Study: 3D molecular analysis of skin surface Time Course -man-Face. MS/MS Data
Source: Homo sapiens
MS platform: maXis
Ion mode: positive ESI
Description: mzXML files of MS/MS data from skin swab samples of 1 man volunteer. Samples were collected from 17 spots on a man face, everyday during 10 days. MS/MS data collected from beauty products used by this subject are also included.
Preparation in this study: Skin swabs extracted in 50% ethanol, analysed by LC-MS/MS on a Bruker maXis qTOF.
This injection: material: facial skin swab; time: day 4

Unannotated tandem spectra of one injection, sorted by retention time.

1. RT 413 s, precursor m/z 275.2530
107.0678 77
109.1037 100
128.9462 75
144.9357 89
153.0837 79
171.1738 59
190.0466 62
213.2141 61
257.1939 77
258.1907 80
260.2063 82
260.8938 20
269.2963 39
273.0457 39
273.1346 62
273.1740 73

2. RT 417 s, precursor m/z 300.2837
83.9077 38
103.9843 37
126.1363 46
129.0862 60
151.1491 37
155.1441 51
161.1383 63
165.1728 75
169.1588 95
180.1817 52
185.1500 38
196.2222 35
209.0896 52
209.1875 48
235.1705 56
235.2421 100
237.8733 36
239.2444 53
245.2259 85
254.0781 54
257.2669 79
263.2491 57
275.2533 49
281.2607 64
283.2625 52
284.1370 62
298.1962 52
298.3507 56

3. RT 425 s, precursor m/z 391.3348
133.0850 51
135.0535 31
195.1232 77
238.1713 35
255.2248 41
261.9909 22
262.1714 36
262.1939 59
263.1713 27
271.8136 54
321.2294 100
333.1419 50
336.1019 12
345.2304 35
357.2333 55
361.2471 33
374.2988 51
377.3293 29
389.2472 65
389.2957 29
391.3377 77

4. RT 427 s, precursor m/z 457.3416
98.9742 59
106.0751 45
131.0838 78
140.9970 71
196.1190 74
288.1535 76
317.2252 72
338.2176 67
338.7229 52
339.1186 59
341.2404 67
345.2560 60
348.2989 52
358.2419 100
359.1730 52
379.2645 52
381.2672 57
395.1527 64
397.1968 67
416.1806 62
416.2415 64
418.1482 41
430.9758 57
436.2558 79
440.3685 38
447.8091 59
454.3983 67
455.2950 52

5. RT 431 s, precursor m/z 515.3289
119.0155 4
124.8502 5
133.0860 6
135.1023 4
142.9369 4
178.1096 3
197.0851 3
239.1219 5
239.1502 6
269.2430 4
285.2728 6
312.9262 4
329.3052 3
348.2627 4
379.3392 4
383.1671 3
396.2346 4
397.3245 4
433.2483 4
434.3552 4
435.3674 100
436.3720 31
437.3770 6
450.8902 4
455.3132 7
499.2932 4
505.3062 4
513.3539 14

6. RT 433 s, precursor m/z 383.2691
123.0750 87
145.0123 61
159.1085 78
189.1225 50
199.0623 85
199.2112 74
265.2678 81
267.0569 63
267.1643 74
269.1230 54
271.2233 69
273.1837 80
276.1358 100
295.8845 87
323.1910 44
323.2625 52
327.2180 76
337.8044 81
340.9136 63
340.9981 59
359.2224 39
366.3721 48
366.9857 57
379.9784 37
381.1315 52
381.2326 61
381.2636 76
381.3764 70

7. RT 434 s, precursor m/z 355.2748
87.0859 33
128.1480 24
138.8990 24
169.2038 34
181.0910 29
189.9617 26
209.0640 33
220.9865 23
243.1218 34
245.2835 24
264.3041 33
279.0064 22
285.2397 28
287.3270 32
299.2986 30
301.3269 43
308.1898 19
310.3427 46
313.2812 22
314.2896 22
314.3779 25
317.2715 40
324.2733 33
331.3644 39
343.4128 30
352.8461 24
353.3517 100
353.4072 28

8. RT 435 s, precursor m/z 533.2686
177.1616 17
204.1516 17
250.2122 15
270.3208 15
341.1813 15
350.7855 14
360.2357 14
389.2656 16
397.3185 15
405.3456 14
414.3926 15
419.2551 19
420.2372 26
432.6537 15
433.2547 100
434.2634 32
436.2633 16
437.2216 24
439.3454 14
447.2761 16
457.4604 61
468.4291 18
475.3147 23
477.3167 29
506.9424 17
524.4443 16
530.4587 25
531.4628 34

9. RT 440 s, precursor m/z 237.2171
91.0567 19
109.1009 17
121.1003 14
123.1126 38
137.1317 15
139.1481 14
151.0956 20
151.9997 19
163.1552 17
168.9444 4
212.8975 12
217.0149 2
219.2121 56
220.2123 26
235.0916 10
235.1296 39
235.1649 16
235.2012 17
237.2205 100

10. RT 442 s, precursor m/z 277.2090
124.1193 31
135.0811 63
135.1193 62
151.0610 38
203.2172 58
219.2102 100
234.1979 53
263.0194 44
274.7219 37

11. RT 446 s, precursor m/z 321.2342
100.9097 3
133.1007 3
133.8342 4
147.1934 2
151.8539 3
178.7836 5
180.1380 5
185.1192 5
195.1381 4
222.2488 4
228.0754 5
235.1723 4
237.2156 3
241.1896 3
252.2148 4
277.2134 4
278.2218 4
279.2119 3
305.2472 3
310.2260 2
310.9837 2
317.1988 3
319.1122 4
319.1535 3
319.2231 11
319.3647 3
321.2375 100

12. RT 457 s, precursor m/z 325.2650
99.0476 49
109.0995 73
133.1061 64
135.1159 65
137.0896 51
141.0917 52
155.8690 63
164.1131 55
174.9361 68
184.9444 67
213.1558 56
216.1945 83
239.1430 56
242.7236 68
249.1533 52
251.0198 56
253.7992 67
261.2263 55
263.2521 57
264.7073 73
267.2699 52
270.1918 65
279.2286 100
280.2322 52
311.2891 57
311.3156 52
316.1311 56
323.6886 51

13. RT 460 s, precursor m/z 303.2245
119.0826 20
223.9743 17
243.1205 18
301.1352 5
301.2035 26
303.2273 100

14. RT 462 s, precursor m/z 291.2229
197.8790 5
212.2442 36
228.1007 41
274.0856 35
288.2989 33
288.7215 12
289.1444 54
289.1714 47
291.2270 100

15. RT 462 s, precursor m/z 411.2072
99.0614 57
109.0495 61
119.0347 64
142.9367 56
197.0818 44
221.1920 39
245.0795 57
248.3119 57
262.1777 68
276.0331 35
283.2688 74
291.2261 36
301.2140 100
313.2040 44
328.1546 38
329.2660 42
346.4035 66
351.2210 44
362.1857 57
364.1694 55
371.1724 38
377.2285 45
394.4015 38
408.0434 49
408.2445 36
409.2156 60
409.2878 38
409.3310 55

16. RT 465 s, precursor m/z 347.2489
123.9933 35
186.0166 18
214.0334 19
235.2203 21
254.8303 18
272.0885 28
279.3407 35
280.2498 27
300.2675 31
301.3409 21
303.3456 26
318.3952 21
319.8604 28
320.9223 18
344.3443 18
345.0576 9
345.2093 32
345.3874 100

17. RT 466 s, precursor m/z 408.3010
125.1214 10
140.9539 9
150.1236 18
164.1379 8
166.1177 11
178.1898 10
179.1583 9
181.1165 9
191.7753 7
192.1697 7
194.1561 10
206.1940 15
214.2314 8
220.2140 12
221.2229 36
222.2284 20
236.2119 15
237.2186 15
249.8824 10
250.2310 100
251.2389 8
266.2272 16
268.2406 9
313.2780 7
339.3599 7
352.3751 7
362.3734 18
406.3772 18

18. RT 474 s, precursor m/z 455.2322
107.0860 46
142.9393 100
193.1230 68
231.0650 51
237.1494 26
250.0428 61
305.1896 30
310.2801 57
328.2734 55
331.2552 46
336.9632 43
339.3348 32
343.2122 66
376.7337 39
384.3083 43
385.2336 51
439.2248 23
439.4543 46
443.9761 39
450.8424 45
451.8784 34
452.0561 39
452.4624 23
452.5132 31
452.8139 55
453.0850 62
453.3011 78
453.3392 45

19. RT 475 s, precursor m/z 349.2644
111.0098 18
128.1087 18
139.8270 20
154.1094 24
157.8429 12
175.0095 19
183.1781 14
185.0334 28
202.1600 26
227.9381 15
233.9053 26
247.2651 17
250.7576 14
258.9229 15
270.3091 13
276.9528 23
277.2444 16
289.2490 18
298.9181 13
306.2387 20
306.2786 17
312.8691 18
316.2154 22
324.2002 14
346.0698 17
347.1804 13
347.2533 100

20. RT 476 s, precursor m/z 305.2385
129.0928 78
142.0647 44
170.0815 72
202.1629 11
217.1931 100
233.8201 56
301.7084 37
303.1968 50

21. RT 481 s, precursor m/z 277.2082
140.0036 30
149.1224 27
261.2501 4
275.1309 53
275.1639 33
277.2097 100

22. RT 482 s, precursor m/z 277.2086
226.1031 100
261.2182 89

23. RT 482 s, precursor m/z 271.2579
91.0490 52
95.0867 79
97.0629 70
111.0812 70
111.1148 70
117.0863 100
125.0957 73
131.1043 94
135.1228 81
149.1323 52
151.1491 78
173.1479 60
177.8941 64
201.1767 68
202.1830 56
209.0983 67
209.2278 49
215.2326 8
216.2031 57
219.1955 81
233.2193 62
236.0818 30
247.2185 48
264.1343 17
267.7468 33
269.1653 43
269.2437 89

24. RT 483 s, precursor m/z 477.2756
135.0002 4
135.1297 5
191.1891 3
236.2553 5
269.1000 4
298.3406 3
329.9417 6
332.3394 4
351.2508 4
362.2274 3
362.4433 4
385.0307 4
388.3379 5
396.1148 6
396.1664 3
396.2614 5
397.0027 8
397.3286 100
397.8200 6
398.3300 25
399.3322 8
435.2090 3
457.3359 4
459.4410 4
464.2101 6
473.9997 4
474.7973 6
475.2701 3

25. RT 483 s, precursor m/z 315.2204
95.0886 55
111.0812 60
115.9369 7
135.1043 52
241.8374 45
245.2914 34
268.2290 43
271.2567 40
272.2630 100
275.2038 49
277.2122 59
290.2996 55
295.2991 48
313.3132 29
313.3636 51

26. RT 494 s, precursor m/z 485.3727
81.8849 65
189.0185 51
193.2292 84
214.2488 96
231.2923 65
273.2825 56
339.0059 53
343.4149 65
361.2110 75
449.1002 53
451.4869 56
451.9891 77
452.4942 60
465.9834 65
469.0826 70
482.4607 96
482.5879 61
483.4917 74
483.5040 49
483.5348 56
483.5883 100

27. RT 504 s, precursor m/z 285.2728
103.0736 95
109.0980 65
112.0868 37
117.0869 60
118.0711 69
121.1007 100
129.0914 56
158.9662 59
163.1541 15
167.1390 56
167.1750 53
187.1660 68
189.2165 36
191.1791 53
193.1878 42
195.1847 37
215.2017 82
229.2155 49
242.1422 40
243.2305 51
244.2372 72
244.2621 55
252.8596 46
268.2696 37
283.1498 41

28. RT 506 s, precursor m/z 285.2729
103.0713 100
125.0994 85
206.2108 39
243.2391 78
244.1402 59
247.2364 78
265.2522 91
271.0437 74
283.1993 59

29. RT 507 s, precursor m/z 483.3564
95.0461 8
147.0761 18
251.2534 14
262.0492 16
273.1379 4
283.7451 16
319.3634 19
326.9952 8
355.2615 11
413.3238 10
423.1249 14
463.9449 7
465.3865 18
471.9487 4
474.2171 11
474.2734 9
480.3131 13
480.3436 16
480.3829 20
480.8279 17
481.2514 14
481.3682 100
481.4697 10
483.3635 52

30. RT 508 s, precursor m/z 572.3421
232.9816 25
252.8713 29
282.2786 17
288.3062 18
325.0223 22
343.7126 19
351.6992 21
385.3712 19
395.7314 19
411.2951 25
427.9203 16
503.2141 34
525.3839 16
531.3405 23
532.6672 16
551.6672 27
565.3757 25
565.4209 24
565.8990 25
569.3701 15
569.7120 29
569.8214 17
570.0541 33
570.4011 15
572.3492 100

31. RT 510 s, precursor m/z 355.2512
112.1220 100
131.0815 87
157.1038 72
267.7126 9
289.2629 66
295.2752 42
309.2819 68
313.2815 55
313.3132 91
314.2828 62
331.3066 89
333.3089 68
333.7632 30
334.1088 26
337.3398 83
353.2119 94

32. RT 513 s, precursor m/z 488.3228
149.8086 100
150.0425 66
226.9496 56
352.8076 38
352.8973 76
355.2455 82
372.9610 46
379.3301 94
423.1565 54
428.8996 32
457.9996 44
471.2515 54
476.2854 36
482.9807 38
483.0375 42
485.2578 76
486.3809 68

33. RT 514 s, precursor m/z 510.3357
123.0416 13
154.1465 12
159.1208 14
209.1067 11
217.1286 15
265.0080 18
267.3297 16
271.2130 16
294.2361 16
298.3403 10
298.6739 18
312.2357 12
344.2136 14
413.3915 14
430.3145 10
437.2371 13
440.2763 12
467.3420 21
468.7791 10
487.3163 11
489.5905 12
499.3492 17
506.8177 11
507.3099 14
507.8353 10
508.2974 10
508.4544 11
510.3430 100

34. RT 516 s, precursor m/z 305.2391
95.0051 73
141.0560 61
217.9093 95
236.1298 100
238.0789 77
251.2717 80
269.2337 66
285.0602 59

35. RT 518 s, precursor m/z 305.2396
75.0274 6
90.9769 13
127.0367 13
236.1302 20
236.7698 4
258.1331 14
261.0641 13
303.1637 15
305.2414 100

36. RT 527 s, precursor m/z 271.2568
107.0841 14
120.0512 16
139.1082 13
153.1207 13
157.1165 14
158.9631 34
159.1388 20
159.9609 9
173.1508 12
177.1254 9
180.0698 11
198.0193 9
225.2185 17
243.2335 100
244.2365 20
245.2295 15
245.2544 14
245.8189 11
247.7856 8
261.2394 20
262.2451 17

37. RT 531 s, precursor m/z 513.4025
101.9027 53
121.0654 46
142.9364 54
144.9360 65
226.9486 100
228.0624 42
243.9413 51
302.2978 47
333.2010 51
360.3333 53
361.9938 46
362.9183 58
414.8069 54
441.2728 47
442.8714 55
453.2901 70
463.0288 46
502.8846 64
510.3974 53
510.4807 62
511.3049 53
511.6662 77
511.8058 61

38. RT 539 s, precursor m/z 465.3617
135.1044 79
178.1652 60
200.9060 75
250.1849 42
284.7248 85
295.8161 94
296.8508 66
314.3431 53
323.9143 64
344.7537 92
355.1938 68
360.2455 100
360.7217 74
384.7031 36
386.4031 43
400.1979 94
423.0387 60
429.1932 77
439.9015 72
441.9535 30
453.8232 91
463.2933 70
463.3663 81

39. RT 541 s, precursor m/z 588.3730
142.9403 17
227.1988 14
240.1400 14
281.2955 18
281.3180 21
295.1678 23
309.3242 19
310.3069 13
338.2820 14
383.1489 14
438.8519 13
445.2753 19
489.3246 17
511.2744 25
520.2683 18
521.3328 16
545.9893 24
546.6545 16
568.6686 15
579.7236 21
580.9942 19
585.0406 22
585.6859 14
586.3657 83
586.8652 100

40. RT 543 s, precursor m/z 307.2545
223.0364 16
237.0385 8
294.7411 15
305.1696 100
305.2689 4
307.2588 59

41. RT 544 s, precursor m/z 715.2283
109.0472 15
142.9382 25
147.1117 21
164.9208 100
166.9215 21
200.1527 29
210.9235 17
226.9533 18
232.9082 40
252.8828 24
278.7805 21
300.8950 60
301.8982 29
302.8222 19
302.8915 19
415.2098 16
579.2751 32
580.2568 15
611.9172 17
612.4442 24
644.3631 17
647.2678 78
647.3229 20
647.5398 17
649.2372 29
673.0696 15
712.5427 18
713.0388 21

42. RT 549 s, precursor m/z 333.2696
143.0467 20
153.1282 12
180.1127 78
229.8239 76
235.2657 78
252.7543 76
264.7498 51
275.1284 59
279.1509 94
281.8609 82
282.9111 49
293.7934 71
296.9061 29
298.0457 59
314.9860 22
317.2508 47
318.9654 33
331.1815 100
331.2359 96

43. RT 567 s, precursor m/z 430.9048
83.0280 9
98.0286 12
158.9644 11
159.9665 9
186.0648 4
187.1115 6
199.0942 8
217.0098 6
226.8981 7
226.9522 100
227.9620 15
235.2634 4
292.9149 8
305.9499 5
360.9237 11
362.9194 9
365.0341 7
373.3479 7
398.3861 7
428.3091 6
429.3286 22
429.3568 7
429.3848 9

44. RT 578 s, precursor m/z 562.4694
158.9651 22
208.2240 22
226.9507 90
237.2258 24
264.2633 33
276.1584 34
279.1599 24
294.9359 72
354.8929 26
357.1612 33
362.8522 34
362.9281 85
362.9811 31
367.3130 26
429.3283 31
430.9126 100
441.8855 22
451.2943 28
486.1526 31
491.3756 27
493.2834 23
497.2210 24
522.9490 29
531.1187 31
545.3309 23
559.4241 22
559.4717 25
560.0321 27

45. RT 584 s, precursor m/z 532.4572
200.9535 36
207.1685 31
210.1643 37
226.9516 100
226.9806 16
227.0975 9
270.2469 11
294.9637 26
316.1801 21
336.9338 32
365.6632 26
381.9356 34
397.2521 37
463.2195 25
465.3723 24
466.2100 24
498.3001 37
498.9001 26
528.8599 25
529.4302 31
529.4969 31
530.2984 48
530.3439 24
530.4127 27
530.4644 35

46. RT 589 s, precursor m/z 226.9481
90.9967 34
125.1076 34
158.9969 100
200.1644 44
212.1642 30

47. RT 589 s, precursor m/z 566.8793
114.9987 10
125.8903 10
158.9984 29
163.1189 8
176.9293 11
205.1430 8
226.8457 10
226.9994 38
294.9949 25
295.9877 8
363.0035 100
410.6506 8
418.2893 9
429.4316 8
431.0012 78
431.9968 18
435.2550 10
499.0064 14
499.9933 9
520.0595 14
526.1235 12
532.6038 11
543.7973 14
564.0110 10
564.4744 8
564.5784 9
564.6274 10
565.1272 9

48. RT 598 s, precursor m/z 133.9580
94.0647 50
115.9626 100
